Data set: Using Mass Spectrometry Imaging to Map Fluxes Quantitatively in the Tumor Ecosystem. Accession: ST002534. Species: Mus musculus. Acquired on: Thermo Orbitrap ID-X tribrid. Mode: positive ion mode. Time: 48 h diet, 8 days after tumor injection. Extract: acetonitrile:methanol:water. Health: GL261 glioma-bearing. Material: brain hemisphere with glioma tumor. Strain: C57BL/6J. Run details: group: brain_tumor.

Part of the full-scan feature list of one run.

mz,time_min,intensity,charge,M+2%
386.023,5.60,4.6e3,-,-
118.123,5.60,3.5e3,-,-
234.077,5.63,5.5e4,-,-
148.060,5.63,3.3e4,-,-
190.107,5.63,3.2e4,-,-
118.085,5.63,2.9e4,-,-
387.019,5.63,2.8e4,-,-
100.076,5.63,2.7e4,-,-
189.087,5.63,2.5e4,-,-
217.155,5.63,2.5e4,-,-
371.113,5.63,1.8e4,-,-
231.098,5.63,1.7e4,-,-
219.995,5.63,1.5e4,-,-
290.128,5.63,1.5e4,-,-
148.097,5.63,1.5e4,-,-
114.091,5.63,1.2e4,-,-
379.976,5.63,1.0e4,-,-
132.056,5.63,8.9e3,-,-
156.102,5.63,8.2e3,-,-
111.055,5.63,7.5e3,-,-
139.050,5.63,7.1e3,-,-
123.080,5.63,6.8e3,-,-
112.075,5.63,6.5e3,-,-
214.995,5.63,5.7e3,-,-
166.107,5.63,5.1e3,-,-
295.096,5.63,5.1e3,-,-
291.068,5.63,4.9e3,-,-
98.060,5.63,4.4e3,-,-
239.135,5.63,3.8e3,-,-
154.061,5.63,3.2e3,-,-
287.060,5.63,3.1e3,-,-
277.089,5.66,5.6e4,-,-
175.106,5.66,3.1e4,-,-
246.145,5.66,2.7e4,-,-
221.003,5.66,2.0e4,-,-
205.065,5.66,1.8e4,-,-
358.126,5.66,8.6e3,-,-
309.042,5.66,8.1e3,-,-
405.144,5.66,6.8e3,-,-
117.065,5.66,6.1e3,-,-
276.144,5.66,6.1e3,-,-
236.077,5.66,5.5e3,-,-
240.142,5.66,4.4e3,-,-
124.076,5.66,2.9e3,-,-
132.066,5.69,6.3e4,-,-
114.066,5.69,5.5e4,-,-
229.118,5.69,3.7e4,1,-
105.045,5.69,3.2e4,-,-
220.082,5.69,2.4e4,-,-
312.117,5.69,2.2e4,-,-
93.040,5.69,2.0e4,-,-
137.046,5.69,1.6e4,-,-
130.050,5.69,1.5e4,-,-
158.154,5.69,1.5e4,-,-
70.065,5.69,1.1e4,-,-
121.086,5.69,1.1e4,-,-
365.174,5.69,1.1e4,-,-
284.080,5.69,1.0e4,-,-
132.064,5.69,1.0e4,-,-
213.037,5.69,9.2e3,-,-
130.086,5.69,9.1e3,-,-
84.081,5.69,8.5e3,-,-
152.071,5.69,7.5e3,-,-
133.063,5.69,7.4e3,-,-
99.055,5.69,6.0e3,-,-
283.042,5.69,6.0e3,-,-
129.102,5.69,5.9e3,-,-
245.113,5.69,5.5e3,-,-
124.039,5.69,5.4e3,-,-
309.094,5.69,5.3e3,-,-
291.132,5.69,5.3e3,-,-
255.107,5.69,5.2e3,-,-
215.103,5.69,5.1e3,-,-
110.071,5.69,4.8e3,-,-
107.060,5.69,4.5e3,-,-
200.128,5.69,3.9e3,-,-
257.149,5.69,3.3e3,-,-
193.143,5.69,3.2e3,-,-
198.112,5.69,2.8e3,-,-
423.183,5.69,2.8e3,-,-
574.095,5.72,3.3e4,1,-
112.051,5.72,2.5e4,-,-
117.066,5.72,2.2e4,-,-
176.128,5.72,1.6e4,-,-
233.063,5.72,1.4e4,-,-
287.067,5.72,1.2e4,-,-
106.051,5.72,9.9e3,-,-
263.068,5.72,7.9e3,-,-
180.065,5.72,7.4e3,-,-
226.180,5.72,6.4e3,-,-
134.045,5.72,5.8e3,-,-
596.077,5.72,5.1e3,-,-
198.076,5.72,5.1e3,-,-
162.076,5.72,4.9e3,-,-
194.117,5.72,4.2e3,-,-
122.081,5.72,3.6e3,-,-
115.050,5.72,3.4e3,-,-
259.045,5.75,4.0e4,1,-
286.140,5.75,1.2e4,-,-
213.073,5.75,1.2e4,-,-
389.105,5.75,1.0e4,-,-
281.027,5.75,9.0e3,-,-
217.068,5.75,8.8e3,-,-
178.071,5.75,4.1e3,-,-
269.074,5.75,3.2e3,-,-
127.073,5.78,4.7e4,-,-
176.128,5.78,3.5e4,-,-
130.159,5.78,2.3e4,-,-
203.139,5.78,1.7e4,-,-
188.102,5.78,1.3e4,-,-
170.057,5.78,9.5e3,-,-
365.113,5.78,9.4e3,-,-
236.113,5.78,6.0e3,-,-
163.053,5.78,4.9e3,-,-
107.060,5.78,4.8e3,-,-
193.134,5.78,4.4e3,-,-
151.096,5.78,4.3e3,-,-
124.087,5.78,3.7e3,-,-
359.156,5.78,3.6e3,-,-
88.039,5.78,3.5e3,-,-
122.027,5.78,2.7e3,-,-
97.065,5.78,2.6e3,-,-
406.132,5.82,5.3e4,-,-
136.062,5.82,4.2e4,-,-
123.055,5.82,3.3e4,-,-
90.055,5.82,2.7e4,-,-
158.154,5.82,1.5e4,-,-
222.097,5.82,1.5e4,-,-
168.076,5.82,1.4e4,-,-
247.129,5.82,1.3e4,-,-
152.071,5.82,8.8e3,-,-
469.938,5.82,8.6e3,-,-
366.139,5.82,8.3e3,-,-
259.129,5.82,8.2e3,-,-
131.118,5.82,7.3e3,-,-
236.938,5.82,7.2e3,-,-
90.054,5.82,6.4e3,-,-
279.048,5.82,5.2e3,-,-
422.106,5.82,5.2e3,-,-
552.871,5.82,4.2e3,-,-
171.149,5.82,4.2e3,-,-
203.048,5.82,4.1e3,-,-
260.197,5.82,4.1e3,-,-
128.082,5.82,3.8e3,-,-
445.025,5.82,3.7e3,-,-
159.113,5.82,3.7e3,-,-
228.196,5.82,3.7e3,-,-
451.927,5.82,3.7e3,-,-
186.076,5.82,3.5e3,-,-
198.953,5.82,3.4e3,-,-
154.123,5.82,3.1e3,-,-
105.070,5.82,2.8e3,-,-
147.080,5.82,2.7e3,-,-
276.930,5.82,2.6e3,-,-
596.217,5.85,3.9e4,1,-
126.066,5.85,3.3e4,-,-
116.143,5.85,2.6e4,-,-
95.060,5.85,1.8e4,-,-
384.150,5.85,1.6e4,-,-
407.111,5.85,1.3e4,-,-
274.187,5.85,1.2e4,-,-
121.086,5.85,1.0e4,-,-
72.081,5.85,8.4e3,-,-
105.074,5.85,7.3e3,-,-
89.060,5.85,6.3e3,-,-
80.045,5.85,6.0e3,-,-
145.985,5.85,5.0e3,-,-
113.071,5.85,4.2e3,-,-
156.077,5.85,4.2e3,-,-
138.055,5.85,4.2e3,-,-
109.076,5.85,3.4e3,-,-
126.019,5.88,8.0e4,-,-
385.121,5.88,5.7e4,1,46
102.054,5.88,4.3e4,-,-
216.087,5.88,1.9e4,-,-
385.118,5.88,1.6e4,-,-
290.081,5.88,1.2e4,-,-
298.956,5.88,9.5e3,-,-
88.076,5.88,9.3e3,-,-
248.035,5.88,7.6e3,-,-
364.117,5.88,4.8e3,-,-
250.074,5.88,3.8e3,-,-
108.068,5.88,3.8e3,-,-
179.048,5.88,3.6e3,-,-
233.110,5.91,4.2e4,-,-
206.048,5.91,3.4e4,-,-
144.065,5.91,6.2e3,-,-
188.175,5.91,3.2e3,-,-
170.058,5.94,4.2e4,-,-
773.077,5.94,2.8e4,-,-
252.144,5.94,2.7e4,-,-
194.085,5.97,4.0e4,-,-
637.136,5.97,2.8e4,-,-
309.129,5.97,2.6e4,-,-
84.044,5.97,2.0e4,-,-
145.134,5.97,1.8e4,-,-
233.149,5.97,1.5e4,-,-
245.080,6.00,8.0e4,-,-
174.087,6.00,7.6e4,-,-
745.139,6.00,5.6e4,-,-
